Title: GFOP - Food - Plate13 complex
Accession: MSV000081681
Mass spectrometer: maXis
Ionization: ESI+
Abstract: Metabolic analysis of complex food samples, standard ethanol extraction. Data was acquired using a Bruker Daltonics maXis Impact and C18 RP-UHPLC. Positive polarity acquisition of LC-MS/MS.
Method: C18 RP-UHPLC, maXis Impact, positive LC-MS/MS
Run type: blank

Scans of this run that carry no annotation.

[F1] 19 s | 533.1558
ProductMz	Int.
281.0709	100
200.0448	65
272.0655	47
191.0390	45
209.0486	23
362.0947	21
279.0396	20
263.0588	12
182.0347	12
261.0282	10
399.0829	10
145.0488	10
321.0497	9
282.0716	8
441.0945	8
127.0400	6
201.0477	5
219.0162	5
273.0666	5
291.0356	4
249.0268	4
210.0538	3
351.0574	3
381.0714	3
85.0287	3
189.0073	3
152.0265	3
364.1002	3

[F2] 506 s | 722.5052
ProductMz	Int.
184.0744	100
722.5064	89

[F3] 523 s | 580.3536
ProductMz	Int.
580.3525	100
309.2788	33
310.2792	9

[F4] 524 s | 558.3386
ProductMz	Int.
558.3383	100
309.2794	36
310.2849	10

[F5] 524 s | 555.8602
ProductMz	Int.
309.2804	100
310.2843	31
133.0850	12

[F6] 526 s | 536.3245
ProductMz	Int.
536.3250	100
309.2779	13
310.2812	7

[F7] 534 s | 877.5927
ProductMz	Int.
877.5845	100
310.2850	8
309.2776	5

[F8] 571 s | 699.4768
ProductMz	Int.
699.4718	100
679.4677	7
117.0900	5
175.1309	5

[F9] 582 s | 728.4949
ProductMz	Int.
728.4952	100
117.0903	6
563.3706	6
342.7802	5

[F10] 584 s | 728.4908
ProductMz	Int.
728.4957	100
389.2425	5
563.3760	5
505.3355	5

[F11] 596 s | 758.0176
ProductMz	Int.
758.0199	100
184.0736	63
756.5087	14
505.3311	8
389.2476	6
185.0748	5
447.2833	5
563.3838	5
175.1336	5
124.9983	5
679.4626	4

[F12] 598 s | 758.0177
ProductMz	Int.
758.0175	100
184.0749	77
756.5044	24
505.3388	6
389.2488	5
203.0539	5

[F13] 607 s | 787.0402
ProductMz	Int.
184.0733	100
787.0391	86
785.5191	8
185.0791	6
605.5471	6
447.2935	5
679.4504	4
389.2535	4
273.1859	4
621.4160	3
184.0378	3

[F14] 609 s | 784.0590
ProductMz	Int.
184.0725	100
505.3340	10
190.8984	8
447.2917	8
117.0948	7
679.4520	7
621.4100	6
157.1042	6

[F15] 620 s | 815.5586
ProductMz	Int.
815.5604	100
184.0736	22
505.3371	4
186.1238	3
795.5347	3
447.2949	3
563.3825	3
679.4487	3
117.0902	2
337.1029	2
175.1352	2

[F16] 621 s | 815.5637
ProductMz	Int.
815.5566	100
184.0750	27
505.3335	7
117.0918	6
447.2926	4
621.4254	4
563.3719	4
737.5094	4
389.2547	4

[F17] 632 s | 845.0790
ProductMz	Int.
845.0833	100
843.5641	10
447.2957	5
505.3373	5
186.1247	5
795.5455	4
175.1338	4
157.1203	3
389.2584	3
117.0892	3
679.4603	3
737.4982	2

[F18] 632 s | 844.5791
ProductMz	Int.
844.5808	100
621.4283	6
184.0746	4
563.3778	4
447.2972	4
175.1380	3
157.1145	3
737.5058	3
389.2617	2

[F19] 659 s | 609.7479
ProductMz	Int.
609.7471	100
447.2910	6
389.2536	5
607.5048	4

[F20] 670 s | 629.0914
ProductMz	Int.
629.0922	100
563.3669	5
505.3264	4
117.0899	4

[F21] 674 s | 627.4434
ProductMz	Int.
624.0352	100
389.2568	15
438.2897	15
625.0359	14
496.3301	14
542.0106	13
563.3776	12
331.2168	12

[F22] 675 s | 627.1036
ProductMz	Int.
624.0325	100
625.0331	14
623.0301	14
560.0200	9
438.2849	9
624.3818	9
467.3015	8
623.3713	8
505.3281	7
563.3870	7
622.9752	7
542.0174	7
621.4219	7
447.2843	7
477.9968	7
625.3802	6

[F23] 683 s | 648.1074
ProductMz	Int.
648.1056	100
337.1061	5
505.3344	4
447.2908	4

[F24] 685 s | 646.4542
ProductMz	Int.
621.4213	100
467.3073	98
215.1397	78
438.7831	72
447.2880	67
505.3353	67
525.3522	66
409.2593	60
438.2814	60
448.2894	60

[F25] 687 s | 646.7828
ProductMz	Int.
409.2710	100
380.2460	64
438.2845	63
475.2903	62
467.3079	62
447.2980	57
621.4281	56
563.3801	56
510.3277	46
496.3365	45
409.7731	44
622.4175	43

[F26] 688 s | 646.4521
ProductMz	Int.
621.4211	100
447.3002	98
380.2487	95
525.3525	83
438.2843	73
385.2372	61
554.3766	57
389.2508	55
632.4295	53
510.3293	51

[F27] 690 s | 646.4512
ProductMz	Int.
632.4176	100
331.2162	91
117.0909	70
632.0816	64
99.0798	53
505.3357	49

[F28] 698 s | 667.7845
ProductMz	Int.
667.7858	100
510.3183	5
533.3244	5

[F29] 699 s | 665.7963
ProductMz	Int.
651.7650	100
117.0910	99
389.2469	83
510.5653	56
380.2416	54

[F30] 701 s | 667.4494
ProductMz	Int.
667.4490	100
409.2675	5
652.0980	4
467.3136	4
438.2909	4
481.8055	3
568.3854	3
475.2881	3
533.3282	3
389.2439	3
505.3310	3
423.2584	2
525.3524	2
563.3766	2

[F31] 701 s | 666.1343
ProductMz	Int.
417.2408	100
651.7760	83
186.1219	82
409.7713	79
663.4711	75
447.2835	71
533.3331	71
467.3106	68
591.3629	67
510.3249	58
438.2853	56
641.9355	54

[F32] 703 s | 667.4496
ProductMz	Int.
667.4506	100
447.2934	5
389.2521	4
651.4487	4
417.2354	4
438.2871	4
467.3092	3
409.2686	3
652.0965	3
452.7836	2
621.4199	2
591.3707	2
233.1747	2

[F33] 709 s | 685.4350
ProductMz	Int.
685.4352	100
553.3376	1

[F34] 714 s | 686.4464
ProductMz	Int.
686.4482	100
481.3099	5
670.7816	4
683.4380	4
671.4521	4

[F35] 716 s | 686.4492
ProductMz	Int.
686.4484	100
671.1171	7
684.4541	5
670.7858	4
481.3061	4
510.3277	3

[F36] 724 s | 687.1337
ProductMz	Int.
687.1326	100
685.4362	25
525.3438	4
409.2665	3
563.3771	3
448.3037	3
380.2525	2
389.2493	2

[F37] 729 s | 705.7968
ProductMz	Int.
705.7989	100
690.1348	8
690.4623	4

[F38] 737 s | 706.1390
ProductMz	Int.
706.1469	100
679.4720	6
409.2628	6

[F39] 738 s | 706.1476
ProductMz	Int.
706.1444	100
438.2829	6
175.1339	5
703.5497	5
389.2442	5
117.0929	5
554.8746	4

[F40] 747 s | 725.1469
ProductMz	Int.
725.1464	100
685.4399	18
423.2646	8
709.4802	7
709.8040	7
686.4285	6
452.2812	6
481.3097	5

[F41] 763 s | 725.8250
ProductMz	Int.
725.8278	100
685.4351	13
686.4283	7
467.3087	6
563.3728	5
